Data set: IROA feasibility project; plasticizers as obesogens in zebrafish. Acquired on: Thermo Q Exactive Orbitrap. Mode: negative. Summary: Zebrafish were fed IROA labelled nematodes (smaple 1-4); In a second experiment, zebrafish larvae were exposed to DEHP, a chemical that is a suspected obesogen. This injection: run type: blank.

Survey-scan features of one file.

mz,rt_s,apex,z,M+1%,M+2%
113.989,1019,5.0e4,-,-,-
92.007,1019,3.2e4,-,-,-
170.944,1019,2.8e4,-,-,-
288.859,1019,8.1e3,-,-,-
118.924,1019,6.6e3,-,-,-
855.585,1019,5.9e3,-,-,-
114.934,1020,9.0e3,-,-,-
816.573,1020,7.4e3,-,-,-
159.939,1020,6.5e3,-,-,-
878.590,1020,3.5e4,-,-,-
115.920,1020,1.4e4,-,-,-
552.868,1020,1.3e4,-,-,-
154.037,1020,1.2e4,-,-,-
646.859,1020,1.1e4,-,-,-
129.936,1020,6.5e3,-,-,-
173.059,1021,4.9e4,-,-,-
126.031,1021,4.9e4,-,-,-
140.047,1021,4.7e4,-,-,-
200.058,1021,4.6e4,-,-,-
171.031,1021,4.5e4,-,-,-
151.062,1021,4.2e4,-,-,-
213.090,1021,3.2e4,-,-,-
187.074,1021,3.1e4,-,-,-
137.035,1021,3.1e4,-,-,-
164.058,1021,2.7e4,-,-,-
85.029,1021,2.5e4,-,-,-
152.047,1021,2.3e4,-,-,-
215.069,1021,2.0e4,-,-,-
173.083,1021,2.0e4,-,-,-
111.033,1021,1.8e4,-,-,-
160.027,1021,4.5e4,-,-,-
160.052,1021,4.5e4,-,-,-
181.052,1021,4.4e4,-,-,-
151.026,1021,4.4e4,-,-,-
163.026,1021,4.4e4,-,-,-
180.032,1021,4.1e4,-,-,-
194.047,1021,4.1e4,-,-,-
159.043,1021,4.1e4,-,-,-
113.035,1021,4.0e4,-,-,-
84.009,1021,3.6e4,-,-,-
